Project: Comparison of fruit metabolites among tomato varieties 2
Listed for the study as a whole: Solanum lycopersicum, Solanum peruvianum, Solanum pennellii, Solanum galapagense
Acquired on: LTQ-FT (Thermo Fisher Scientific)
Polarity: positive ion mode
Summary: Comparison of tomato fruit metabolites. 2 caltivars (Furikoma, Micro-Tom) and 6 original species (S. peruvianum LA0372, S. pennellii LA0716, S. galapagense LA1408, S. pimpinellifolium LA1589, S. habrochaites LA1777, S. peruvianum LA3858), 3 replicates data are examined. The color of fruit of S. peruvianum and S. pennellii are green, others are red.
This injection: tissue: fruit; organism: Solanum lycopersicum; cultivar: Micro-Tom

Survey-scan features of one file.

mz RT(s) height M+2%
310.000 4 3.2e5 -
235.181 18 2.6e5 -
311.996 21 1.2e5 -
235.181 24 2.9e5 -
810.396 24 9.6e4 -
609.288 35 7.8e5 -
309.999 35 3.2e5 -
311.997 35 1.1e5 -
609.287 52 8.0e5 -
308.003 52 3.9e5 -
310.000 52 3.7e5 -
311.997 52 1.2e5 -
235.181 58 2.9e5 -
609.291 61 9.8e5 -
810.437 61 4.6e5 -
310.001 61 3.3e5 31
308.004 61 3.3e5 -
235.183 61 1.5e5 -
235.181 72 2.1e5 -
311.996 84 1.2e5 -
310.000 89 3.4e5 31
308.003 89 3.3e5 -
610.291 89 3.0e5 -
235.182 89 1.7e5 -
810.414 94 7.8e5 -
310.000 97 3.9e5 -
311.997 97 1.4e5 -
610.290 98 4.3e5 -
235.181 104 2.4e5 -
267.951 104 9.1e4 -
609.283 107 1.9e6 7
810.422 107 1.4e6 -
308.001 107 8.7e5 14
235.181 107 3.7e5 -
311.996 107 2.2e5 8
818.422 107 9.8e4 -
311.002 107 9.5e4 -
378.036 107 8.6e4 -
265.954 107 8.6e4 -
235.181 114 2.2e5 -
311.996 114 1.1e5 -
610.290 131 3.1e5 -
311.997 137 1.2e5 -
310.000 142 3.4e5 -
235.182 142 1.6e5 -
235.181 149 2.8e5 -
235.181 156 2.2e5 -
609.289 160 9.0e5 -
810.433 160 5.1e5 -
308.003 160 3.5e5 -
310.001 160 3.3e5 -
810.420 167 1.2e6 -
308.001 167 6.7e5 -
610.287 167 5.2e5 -
235.181 167 3.1e5 -
309.995 167 9.6e4 109
235.181 181 2.2e5 -
235.181 204 2.3e5 -
609.288 206 9.7e5 -
308.003 206 4.0e5 -
310.000 206 3.8e5 -
311.997 206 1.3e5 -
609.288 218 8.2e5 -
810.929 218 5.3e5 -
308.003 218 3.6e5 -
310.000 218 3.5e5 -
235.182 218 2.0e5 -
311.997 218 1.1e5 -
810.427 232 5.5e5 -
311.997 232 1.0e5 -
235.181 237 2.7e5 -
609.289 238 9.0e5 -
308.003 238 3.7e5 -
310.000 238 3.6e5 -
235.181 241 2.4e5 -
610.291 254 2.7e5 -
235.181 259 2.5e5 -
810.419 271 8.0e5 -
235.181 271 2.7e5 -
311.996 273 1.3e5 -
609.288 278 8.4e5 -
308.003 278 3.3e5 -
310.000 278 3.2e5 -
235.181 304 2.4e5 -
235.181 307 2.6e5 -
309.998 315 3.9e5 -
235.181 315 2.5e5 -
609.287 318 7.2e5 -
310.000 318 2.9e5 -
235.182 318 1.6e5 -
311.997 318 9.1e4 -
308.001 331 4.1e5 -
609.287 343 7.6e5 -
310.000 343 3.1e5 -
311.996 347 1.1e5 -
810.419 348 6.1e5 -
610.287 348 3.1e5 -
235.181 348 2.5e5 -
609.287 351 8.5e5 -
810.426 351 6.2e5 -
310.000 351 3.5e5 32
811.925 355 9.3e4 -
609.288 364 9.3e5 -
308.002 364 3.9e5 -
309.999 364 3.4e5 -
235.181 366 2.4e5 -
810.430 367 5.5e5 -
311.998 367 1.1e5 -
609.301 369 1.6e6 -
235.184 369 6.3e5 -
464.144 372 1.7e5 -
679.231 372 1.1e5 -
326.117 374 6.7e5 -
235.181 376 1.9e5 -
355.124 376 1.7e5 -
391.145 376 9.6e4 -
204.087 376 8.4e4 -
325.116 377 2.4e5 -
191.103 379 4.8e5 -
235.180 382 1.6e5 -
381.079 389 2.1e5 -
286.092 389 1.8e5 -
269.087 389 1.4e5 -
723.195 389 1.2e5 -
458.186 389 9.8e4 -
490.176 390 3.7e5 -
376.039 390 2.7e5 -
343.123 390 1.1e5 -
1027.355 390 1.1e5 -
360.150 390 1.0e5 -
286.092 392 3.0e5 -
685.239 392 1.9e5 -
235.180 394 1.8e5 -
666.174 397 1.8e5 -
235.181 397 1.6e5 -
222.097 399 2.1e5 -
324.059 399 1.2e5 -
335.064 400 8.1e5 -
593.192 400 4.3e5 -
677.179 400 3.1e5 -
376.038 407 2.8e5 -
235.180 407 2.1e5 -
810.414 407 1.7e5 -
571.234 409 3.3e5 -
325.043 413 2.9e5 -
348.070 414 2.8e6 -
244.093 414 1.9e6 -
695.133 414 2.9e5 -
566.182 414 1.5e5 -
664.115 414 8.7e4 -
308.091 416 2.0e6 -
159.113 416 4.7e5 -
440.176 416 3.1e5 -
655.153 416 1.9e5 -
632.126 416 1.8e5 -
364.065 416 1.2e5 -
442.122 416 8.5e4 -
366.285 418 8.7e4 -
235.180 431 1.8e5 -
380.032 441 9.5e4 14
235.180 443 1.9e5 -
150.058 443 1.3e5 -
150.058 445 1.2e5 -
230.990 445 9.5e4 -
342.085 448 9.7e4 -
235.180 452 1.8e5 -
423.017 455 1.1e5 -
230.990 457 1.4e5 -
210.061 457 8.6e4 -
234.061 458 9.8e4 -
235.181 460 1.5e5 -
234.061 462 1.2e5 -
234.061 468 1.6e5 -
210.061 469 9.4e4 -
230.990 473 1.2e5 -
423.017 477 9.0e4 -
235.180 497 2.0e5 -
380.033 497 9.1e4 -
235.181 500 1.8e5 -
380.032 518 1.1e5 -
235.180 533 2.1e5 -
235.181 548 1.9e5 -
322.077 548 9.6e4 -
259.092 551 1.1e5 -
171.077 553 8.7e4 -
259.093 555 1.2e5 -
171.076 556 8.7e4 -
235.180 558 1.9e5 -
259.093 562 8.6e4 -
235.180 573 2.1e5 -
810.414 586 2.2e5 -
380.032 594 9.1e4 -
810.915 596 1.9e5 -
235.180 599 2.0e5 -
244.093 599 1.3e5 -
308.091 601 2.2e6 -
348.070 601 1.6e6 -
150.058 601 4.8e5 -
500.118 603 2.2e5 -
342.085 603 1.1e5 -
